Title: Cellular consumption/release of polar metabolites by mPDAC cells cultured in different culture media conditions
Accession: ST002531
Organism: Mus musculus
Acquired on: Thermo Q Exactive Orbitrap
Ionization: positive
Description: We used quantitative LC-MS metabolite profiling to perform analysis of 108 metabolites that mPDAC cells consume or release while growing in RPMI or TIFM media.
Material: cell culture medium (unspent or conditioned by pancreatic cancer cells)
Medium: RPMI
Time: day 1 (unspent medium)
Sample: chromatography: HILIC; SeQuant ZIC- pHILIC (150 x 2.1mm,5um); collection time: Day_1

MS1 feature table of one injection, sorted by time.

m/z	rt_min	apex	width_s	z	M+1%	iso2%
232.648	2.00	3.2e5	7	-	-	-
404.301	2.00	2.9e5	10	-	-	-
119.086	2.02	6.0e5	12	-	-	-
832.763	2.02	5.5e5	21	-	-	-
341.306	2.02	5.2e5	23	-	-	-
135.081	2.02	5.0e5	17	-	-	-
388.184	2.02	4.4e5	16	-	-	-
711.574	2.02	4.4e5	20	-	-	-
216.328	2.02	4.0e5	22	-	-	-
85.211	2.02	3.9e5	8	-	-	-
421.318	2.02	3.8e5	12	-	-	-
250.889	2.02	3.7e5	23	-	-	-
76.508	2.02	3.4e5	16	-	-	-
365.223	2.02	3.3e5	19	-	-	-
798.533	2.04	6.0e5	20	-	-	-
302.356	2.04	5.8e5	17	-	-	-
734.622	2.04	4.7e5	12	-	-	-
289.274	2.04	4.7e5	19	-	-	-
424.007	2.04	4.4e5	29	-	-	-
360.179	2.04	4.2e5	21	-	-	-
397.293	2.05	3.8e5	10	-	-	-
572.371	2.05	3.8e5	22	-	-	-
795.772	2.05	3.5e5	14	-	-	-
548.444	2.05	3.4e5	22	-	-	-
384.581	2.05	2.7e5	9	-	-	-
469.816	2.05	2.5e5	8	-	-	-
357.301	2.07	6.1e5	21	-	-	-
686.513	2.07	5.5e5	14	1	58	-
356.353	2.07	4.9e5	21	-	-	-
319.285	2.07	4.2e5	10	-	-	-
330.337	2.09	6.4e5	8	-	-	-
281.139	2.09	6.1e5	20	-	-	-
119.086	2.09	5.1e5	6	-	-	-
420.202	2.09	3.4e5	16	-	-	-
327.253	2.09	3.3e5	10	-	-	-
243.184	2.09	2.8e5	12	-	-	-
294.228	2.09	2.6e5	10	-	-	-
412.311	2.09	2.2e5	13	-	-	-
546.358	2.11	5.5e5	25	-	-	-
76.395	2.11	4.8e5	31	-	-	-
769.505	2.11	3.7e5	19	-	-	-
481.320	2.11	3.1e5	12	-	-	-
630.512	2.11	2.8e5	6	-	-	-
436.197	2.11	2.7e5	12	-	-	-
510.357	2.11	2.7e5	9	-	-	-
707.504	2.11	2.2e5	13	-	-	-
125.920	2.11	2.1e5	9	-	-	-
568.341	2.13	4.9e5	20	-	-	-
501.371	2.13	4.6e5	19	-	-	-
345.264	2.13	3.5e5	10	-	-	-
672.560	2.13	3.3e5	13	-	-	-
405.415	2.13	2.6e5	30	-	-	-
77.302	2.13	2.3e5	14	-	-	-
376.176	2.13	2.3e5	12	-	-	-
197.557	2.13	1.6e5	15	-	-	-
818.580	2.15	4.9e5	26	-	-	-
288.254	2.15	3.6e5	16	-	-	-
498.348	2.15	2.5e5	18	-	-	-
360.320	2.15	2.4e5	8	-	-	-
314.278	2.15	2.3e5	15	-	-	-
171.643	2.15	1.9e5	12	-	-	-
706.591	2.17	4.4e5	21	-	-	-
234.134	2.17	3.0e5	11	-	-	-
547.360	2.17	2.6e5	20	-	-	-
455.416	2.17	2.6e5	8	-	-	-
460.270	2.17	2.5e5	14	-	-	-
543.410	2.17	2.2e5	15	-	-	-
836.615	2.17	2.1e5	13	-	-	-
159.608	2.17	2.1e5	12	-	-	-
545.425	2.17	1.6e5	12	-	-	-
570.356	2.19	5.0e5	26	-	-	-
789.551	2.19	3.9e5	23	-	-	-
680.575	2.19	3.7e5	13	-	-	-
693.535	2.19	3.4e5	15	-	-	-
274.085	2.19	3.0e5	11	-	-	-
272.186	2.19	2.4e5	8	-	-	-
495.329	2.19	2.3e5	21	-	-	-
712.578	2.19	1.7e5	28	-	-	-
456.447	2.21	3.9e5	28	-	-	-
307.304	2.21	1.6e5	11	-	-	-
700.626	2.23	2.1e5	24	-	-	-
518.406	2.23	1.6e5	15	-	-	-
438.436	2.25	3.9e5	30	-	-	-
230.248	2.25	3.3e5	8	-	-	-
517.332	2.25	3.3e5	12	-	-	-
479.321	2.25	3.1e5	15	-	-	-
217.108	2.25	2.9e5	12	-	-	-
468.310	2.25	2.8e5	16	-	-	-
82.514	2.25	2.4e5	9	-	-	-
159.491	2.27	1.7e5	15	-	-	-
834.240	2.27	1.5e5	8	-	-	-
399.359	2.27	1.3e5	8	-	-	-
301.950	2.27	9.9e4	8	-	-	-
432.280	2.29	5.2e5	12	-	-	-
371.327	2.29	4.7e5	14	-	-	-
476.308	2.29	3.6e5	11	-	-	-
523.466	2.29	2.0e5	11	-	-	-
166.154	2.29	1.9e5	9	-	-	-
388.343	2.29	1.4e5	22	-	-	-
619.527	2.29	1.2e5	24	-	-	-
360.061	2.31	3.1e5	12	-	-	-
203.148	2.31	2.3e5	8	-	-	-
678.575	2.31	1.7e5	7	-	-	-
387.311	2.31	1.2e5	9	-	-	-
224.325	2.31	1.2e5	6	-	-	-
450.322	2.33	1.3e5	13	-	-	-
244.166	2.35	1.5e5	9	-	-	-
423.425	2.35	1.2e5	17	-	-	-
362.254	2.37	2.3e5	11	-	-	-
745.559	2.37	2.1e5	13	1	62	-
239.237	2.37	7.8e4	17	-	-	-
748.591	2.39	4.7e5	15	1	44	-
357.279	2.39	4.2e5	14	-	-	-
353.048	2.39	2.0e5	12	-	-	-
219.143	2.39	1.9e5	9	-	-	-
496.363	2.39	1.9e5	12	-	-	-
266.173	2.39	1.6e5	9	-	-	-
776.622	2.39	1.5e5	9	-	-	-
327.202	2.39	1.3e5	8	-	-	-
458.236	2.39	1.1e5	9	-	-	-
548.303	2.39	9.1e4	10	-	-	-
301.119	2.39	9.1e4	8	-	-	-
740.605	2.41	2.3e5	12	-	-	-
384.224	2.41	1.3e5	8	-	-	-
159.488	2.41	9.5e4	7	-	-	-
157.170	2.43	2.9e5	37	-	-	-
333.145	2.43	2.5e5	7	-	-	-
467.349	2.43	1.5e5	15	-	-	-
773.589	2.43	1.4e5	9	-	-	-
768.633	2.43	1.0e5	7	-	-	-
428.250	2.43	8.8e4	9	-	-	-
283.176	2.45	5.6e5	8	-	-	-
415.283	2.45	1.4e5	13	-	-	-
787.706	2.45	1.1e5	12	-	-	-
176.071	2.45	1.1e5	14	-	-	-
304.249	2.45	8.1e4	15	-	-	-
156.139	2.47	3.5e5	11	-	-	-
185.129	2.47	2.2e5	60	-	-	-
320.366	2.47	2.2e5	25	-	-	-
230.175	2.47	2.1e5	7	-	-	-
190.144	2.47	1.6e5	12	-	-	-
212.165	2.47	1.3e5	8	-	-	-
865.316	2.47	9.2e4	11	-	-	-
262.144	2.47	8.9e4	18	-	-	-
366.399	2.47	8.6e4	19	-	-	-
173.129	2.49	2.9e5	7	-	-	-
236.167	2.49	2.8e5	7	-	-	-
200.146	2.49	2.5e5	10	-	-	-
128.107	2.49	2.4e5	11	-	-	-
654.440	2.49	2.0e5	6	-	-	-
309.182	2.49	1.4e5	11	-	-	-
400.379	2.49	1.4e5	24	-	-	-
218.139	2.49	1.3e5	15	-	-	-
320.207	2.49	1.1e5	7	-	-	-
165.076	2.49	9.7e4	8	-	-	-
173.117	2.49	9.2e4	8	-	-	-
171.138	2.49	8.9e4	8	-	-	-
183.102	2.49	8.7e4	16	-	-	-
682.468	2.49	8.2e4	6	-	-	-
201.160	2.49	8.1e4	12	-	-	-
453.345	2.49	6.6e4	11	-	-	-
360.363	2.49	6.6e4	23	-	-	-
321.131	2.51	4.7e5	11	1	24	-
302.197	2.51	3.6e5	7	-	-	-
205.147	2.51	3.1e5	7	-	-	-
340.260	2.51	2.8e5	7	-	-	-
306.182	2.51	2.0e5	10	-	-	-
202.087	2.51	1.8e5	7	-	-	-
266.197	2.51	1.8e5	10	-	-	-
121.097	2.51	1.7e5	6	-	-	-
196.097	2.51	1.4e5	6	-	-	-
374.172	2.51	1.2e5	7	-	-	-
430.390	2.51	1.0e5	23	-	-	-
340.197	2.51	1.0e5	7	-	-	-
326.379	2.51	9.8e4	16	-	-	-
198.113	2.51	9.7e4	24	-	-	-
212.129	2.51	9.6e4	13	-	-	-
222.113	2.51	9.5e4	10	-	-	-
198.149	2.51	8.8e4	5	-	-	-
174.909	2.51	8.2e4	5	-	-	-
133.086	2.51	7.3e4	5	-	-	-
428.374	2.51	7.3e4	27	-	-	-
283.166	2.51	7.1e4	8	-	-	-
279.145	2.51	6.6e4	5	-	-	-
216.124	2.51	6.6e4	27	-	-	-
472.442	2.51	6.6e4	7	-	-	-
165.114	2.52	5.5e5	10	-	-	-
184.061	2.52	5.1e5	11	-	-	-
280.166	2.52	4.7e5	11	1	13	-
354.270	2.52	3.5e5	18	-	-	-
149.119	2.52	2.3e5	12	-	-	-
683.544	2.52	2.2e5	26	1	34	-
302.148	2.52	1.9e5	10	-	-	-
204.124	2.52	1.8e5	16	-	-	-
246.170	2.52	1.2e5	11	-	-	-
201.113	2.52	1.1e5	8	-	-	-
424.081	2.52	1.0e5	7	-	-	-
234.134	2.52	8.6e4	16	-	-	-
396.281	2.52	6.9e4	7	-	-	-
228.124	2.55	1.4e5	22	-	-	-
